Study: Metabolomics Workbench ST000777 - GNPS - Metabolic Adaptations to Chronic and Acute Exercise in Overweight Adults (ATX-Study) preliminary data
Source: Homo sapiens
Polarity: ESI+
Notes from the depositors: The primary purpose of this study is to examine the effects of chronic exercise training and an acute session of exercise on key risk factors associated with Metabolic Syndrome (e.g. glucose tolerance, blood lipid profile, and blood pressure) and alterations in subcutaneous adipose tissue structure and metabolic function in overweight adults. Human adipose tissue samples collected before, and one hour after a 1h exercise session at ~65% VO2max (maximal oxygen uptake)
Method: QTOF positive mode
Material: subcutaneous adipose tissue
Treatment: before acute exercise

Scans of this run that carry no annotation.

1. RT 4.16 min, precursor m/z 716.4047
| mass/charge | Height [%] |
| ----- | ----- |
| 119.0865 | 19 |
| 329.1150 | 3 |
| 417.2213 | 4 |
| 431.2203 | 4 |
| 431.2375 | 19 |
| 539.2864 | 4 |
| 563.2815 | 21 |
| 565.2948 | 37 |
| 612.1606 | 6 |
| 616.1744 | 8 |
| 617.1746 | 5 |
| 617.1993 | 7 |
| 654.1053 | 3 |
| 699.3667 | 100 |
| 716.3951 | 82 |

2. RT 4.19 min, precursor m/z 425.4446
| mass/charge | Height [%] |
| ----- | ----- |
| 59.0639 | 11 |
| 88.1137 | 100 |
| 121.1005 | 3 |
| 149.1313 | 7 |
| 166.0948 | 6 |
| 220.1055 | 7 |
| 237.1218 | 13 |
| 239.1507 | 11 |
| 240.1503 | 16 |
| 244.9129 | 6 |
| 255.1335 | 5 |
| 261.0027 | 4 |
| 319.2566 | 3 |
| 327.2851 | 7 |
| 338.2110 | 5 |
| 338.3356 | 11 |
| 365.0793 | 4 |
| 367.2169 | 5 |
| 407.2754 | 4 |
| 408.2886 | 9 |
| 408.3417 | 11 |
| 425.4452 | 70 |

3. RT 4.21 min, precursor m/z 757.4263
| mass/charge | Height [%] |
| ----- | ----- |
| 59.0629 | 7 |
| 413.2668 | 13 |
| 631.2876 | 10 |
| 653.1826 | 8 |
| 697.1957 | 5 |
| 697.2218 | 11 |
| 697.2516 | 5 |
| 713.2357 | 8 |
| 757.4181 | 100 |

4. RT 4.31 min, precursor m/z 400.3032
| mass/charge | Height [%] |
| ----- | ----- |
| 73.0307 | 12 |
| 73.0374 | 4 |
| 74.0994 | 5 |
| 88.1150 | 34 |
| 89.0615 | 7 |
| 121.0617 | 11 |
| 121.0706 | 5 |
| 133.0851 | 29 |
| 165.0942 | 13 |
| 271.1529 | 88 |
| 271.1780 | 8 |
| 327.1989 | 30 |
| 327.2206 | 6 |
| 355.1854 | 9 |
| 355.2016 | 20 |
| 383.2802 | 100 |
| 400.3026 | 65 |

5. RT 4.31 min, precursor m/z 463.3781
| mass/charge | Height [%] |
| ----- | ----- |
| 81.0708 | 3 |
| 88.1137 | 3 |
| 298.9767 | 7 |
| 445.3623 | 8 |
| 446.1066 | 6 |
| 446.1296 | 6 |
| 463.3744 | 100 |

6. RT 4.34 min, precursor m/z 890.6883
| mass/charge | Height [%] |
| ----- | ----- |
| 245.2304 | 1 |
| 307.2638 | 33 |
| 381.3044 | 1 |
| 425.3277 | 4 |
| 469.3496 | 1 |
| 575.4169 | 39 |
| 855.6480 | 17 |
| 873.6605 | 30 |
| 873.7004 | 6 |
| 890.6898 | 100 |

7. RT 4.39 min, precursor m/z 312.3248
| mass/charge | Height [%] |
| ----- | ----- |
| 57.0734 | 1 |
| 73.0321 | 3 |
| 84.0862 | 1 |
| 88.1190 | 1 |
| 89.0629 | 1 |
| 121.0636 | 2 |
| 121.0682 | 2 |
| 130.1266 | 1 |
| 133.0876 | 2 |
| 169.0978 | 1 |
| 177.1127 | 2 |
| 183.1021 | 15 |
| 185.1275 | 1 |
| 193.1182 | 1 |
| 205.1124 | 1 |
| 221.1152 | 1 |
| 239.1472 | 7 |
| 267.1400 | 4 |
| 277.1234 | 1 |
| 295.1335 | 1 |
| 295.1966 | 4 |
| 312.3258 | 100 |

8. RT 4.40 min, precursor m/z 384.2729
| mass/charge | Height [%] |
| ----- | ----- |
| 57.0698 | 1 |
| 57.0763 | 4 |
| 73.0327 | 5 |
| 87.0458 | 3 |
| 165.0944 | 2 |
| 217.9699 | 5 |
| 227.1278 | 30 |
| 255.1257 | 40 |
| 367.2513 | 2 |
| 367.2729 | 5 |
| 384.2763 | 100 |

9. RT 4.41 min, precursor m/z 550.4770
| mass/charge | Height [%] |
| ----- | ----- |
| 88.1168 | 4 |
| 123.1169 | 6 |
| 165.0877 | 5 |
| 317.1076 | 11 |
| 318.0905 | 6 |
| 318.1078 | 24 |
| 360.3108 | 8 |
| 463.2847 | 7 |
| 469.3637 | 5 |
| 490.2488 | 100 |
| 550.4766 | 58 |

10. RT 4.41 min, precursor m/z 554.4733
| mass/charge | Height [%] |
| ----- | ----- |
| 88.1147 | 56 |
| 216.9490 | 3 |
| 355.0695 | 11 |
| 381.3325 | 12 |
| 492.2721 | 4 |
| 554.4708 | 100 |

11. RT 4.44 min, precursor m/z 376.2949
| mass/charge | Height [%] |
| ----- | ----- |
| 256.9496 | 5 |
| 256.9670 | 27 |
| 374.2664 | 21 |
| 376.2983 | 100 |

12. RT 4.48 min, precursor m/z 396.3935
| mass/charge | Height [%] |
| ----- | ----- |
| 59.0632 | 86 |
| 67.0636 | 6 |
| 88.1145 | 11 |
| 117.0694 | 26 |
| 118.0844 | 3 |
| 275.2319 | 26 |
| 292.2636 | 40 |
| 338.3397 | 15 |
| 396.3921 | 100 |

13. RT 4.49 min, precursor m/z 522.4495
| mass/charge | Height [%] |
| ----- | ----- |
| 88.1137 | 60 |
| 132.1388 | 19 |
| 360.3162 | 16 |
| 361.3192 | 19 |
| 416.3080 | 9 |
| 435.3476 | 7 |
| 487.3755 | 17 |
| 522.4510 | 100 |

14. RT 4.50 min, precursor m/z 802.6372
| mass/charge | Height [%] |
| ----- | ----- |
| 149.0226 | 4 |
| 245.2330 | 8 |
| 307.2635 | 100 |
| 360.3288 | 7 |
| 376.2821 | 9 |
| 381.3018 | 13 |
| 385.2909 | 8 |
| 412.3176 | 8 |
| 425.3203 | 24 |
| 465.3177 | 10 |
| 487.3621 | 85 |
| 617.5159 | 17 |
| 617.5409 | 12 |
| 742.2741 | 11 |
| 767.5876 | 62 |
| 784.5530 | 8 |
| 785.5880 | 15 |
| 785.6153 | 93 |
| 785.6508 | 10 |
| 802.6262 | 12 |
| 802.6412 | 37 |

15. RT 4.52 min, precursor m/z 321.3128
| mass/charge | Height [%] |
| ----- | ----- |
| 55.0577 | 2 |
| 57.0708 | 2 |
| 69.0717 | 3 |
| 84.0901 | 7 |
| 121.0988 | 2 |
| 149.0182 | 2 |
| 149.0302 | 4 |
| 149.1345 | 3 |
| 156.9686 | 5 |
| 172.9444 | 2 |
| 178.0610 | 3 |
| 195.0501 | 3 |
| 196.1041 | 3 |
| 197.0887 | 5 |
| 200.9640 | 5 |
| 201.0449 | 5 |
| 238.1552 | 26 |
| 260.9545 | 8 |
| 279.2114 | 4 |
| 279.2213 | 1 |
| 303.2999 | 18 |
| 321.3154 | 100 |

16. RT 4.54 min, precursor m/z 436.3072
| mass/charge | Height [%] |
| ----- | ----- |
| 88.1131 | 3 |
| 113.1309 | 8 |
| 127.1451 | 5 |
| 149.0234 | 63 |
| 167.0293 | 6 |
| 179.1088 | 4 |
| 194.1296 | 5 |
| 213.9398 | 5 |
| 269.9176 | 4 |
| 271.9726 | 5 |
| 279.1536 | 7 |
| 279.1607 | 7 |
| 315.9642 | 4 |
| 352.1450 | 6 |
| 353.1694 | 12 |
| 375.9533 | 3 |
| 376.2899 | 75 |
| 391.2834 | 97 |
| 418.3708 | 5 |
| 419.3055 | 26 |
| 419.3456 | 8 |
| 436.3109 | 100 |

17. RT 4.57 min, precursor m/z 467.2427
| mass/charge | Height [%] |
| ----- | ----- |
| 119.0892 | 1 |
| 284.9416 | 4 |
| 294.1942 | 3 |
| 302.9038 | 4 |
| 372.2362 | 1 |
| 467.2457 | 100 |

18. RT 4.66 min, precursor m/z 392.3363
| mass/charge | Height [%] |
| ----- | ----- |
| 71.0875 | 4 |
| 149.0231 | 100 |
| 150.0264 | 53 |
| 167.0330 | 14 |
| 168.0363 | 7 |
| 271.9387 | 3 |
| 279.1570 | 4 |
| 280.1612 | 7 |
| 392.3358 | 4 |

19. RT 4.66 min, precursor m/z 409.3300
| mass/charge | Height [%] |
| ----- | ----- |
| 57.0712 | 7 |
| 71.0883 | 6 |
| 149.0240 | 45 |
| 150.0255 | 29 |
| 151.0727 | 6 |
| 167.0317 | 6 |
| 191.1088 | 6 |
| 265.1708 | 5 |
| 280.1571 | 9 |
| 326.1781 | 3 |
| 391.2974 | 5 |
| 392.2870 | 100 |

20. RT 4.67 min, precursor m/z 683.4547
| mass/charge | Height [%] |
| ----- | ----- |
| 59.0609 | 28 |
| 413.2629 | 8 |
| 500.4433 | 4 |
| 545.2361 | 18 |
| 545.2772 | 38 |
| 623.1786 | 41 |
| 623.3159 | 29 |
| 624.4493 | 5 |
| 683.4492 | 100 |

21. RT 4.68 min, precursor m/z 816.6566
| mass/charge | Height [%] |
| ----- | ----- |
| 307.2651 | 41 |
| 501.3775 | 28 |
| 506.4699 | 1 |
| 713.2938 | 2 |
| 781.6125 | 10 |
| 781.6328 | 2 |
| 799.6191 | 16 |
| 799.6529 | 1 |
| 816.6473 | 100 |

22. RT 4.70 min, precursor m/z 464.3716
| mass/charge | Height [%] |
| ----- | ----- |
| 74.0993 | 18 |
| 88.1147 | 6 |
| 343.0180 | 11 |
| 419.3207 | 25 |
| 429.0968 | 4 |
| 464.3763 | 100 |

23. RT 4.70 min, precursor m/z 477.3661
| mass/charge | Height [%] |
| ----- | ----- |
| 59.0629 | 100 |
| 59.0703 | 18 |
| 394.2281 | 41 |
| 416.9901 | 32 |

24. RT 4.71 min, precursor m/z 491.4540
| mass/charge | Height [%] |
| ----- | ----- |
| 83.0869 | 4 |
| 100.1123 | 30 |
| 101.1135 | 17 |
| 123.1180 | 2 |
| 352.3104 | 1 |
| 352.3251 | 2 |
| 392.2839 | 2 |
| 418.3672 | 20 |
| 431.2440 | 3 |
| 473.2681 | 1 |
| 491.4581 | 100 |

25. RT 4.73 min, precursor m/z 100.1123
| mass/charge | Height [%] |
| ----- | ----- |
| 53.0415 | 7 |
| 55.0565 | 95 |
| 58.0682 | 4 |
| 83.0871 | 64 |
| 100.1139 | 100 |

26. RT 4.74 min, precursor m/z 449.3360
| mass/charge | Height [%] |
| ----- | ----- |
| 59.0647 | 31 |
| 449.3386 | 100 |

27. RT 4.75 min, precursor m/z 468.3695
| mass/charge | Height [%] |
| ----- | ----- |
| 59.0663 | 5 |
| 97.1000 | 3 |
| 133.0869 | 5 |
| 283.1814 | 58 |
| 410.3088 | 29 |
| 410.3279 | 13 |
| 451.3952 | 7 |
| 468.3719 | 100 |

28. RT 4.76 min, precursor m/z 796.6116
| mass/charge | Height [%] |
| ----- | ----- |
| 227.2003 | 32 |
| 709.3952 | 3 |
| 796.6154 | 100 |

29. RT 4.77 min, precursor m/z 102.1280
| mass/charge | Height [%] |
| ----- | ----- |
| 58.0687 | 1 |
| 60.0476 | 29 |
| 60.0837 | 21 |
| 102.1299 | 100 |

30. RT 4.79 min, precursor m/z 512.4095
| mass/charge | Height [%] |
| ----- | ----- |
| 125.0576 | 15 |
| 133.0864 | 11 |
| 141.0529 | 8 |
| 183.0554 | 6 |
| 327.1961 | 8 |
| 327.2108 | 8 |
| 375.3175 | 4 |
| 391.3584 | 14 |
| 407.3572 | 28 |
| 417.3266 | 14 |
| 421.3774 | 19 |
| 435.3457 | 100 |
| 449.3586 | 24 |
| 495.3542 | 15 |
| 495.3703 | 35 |
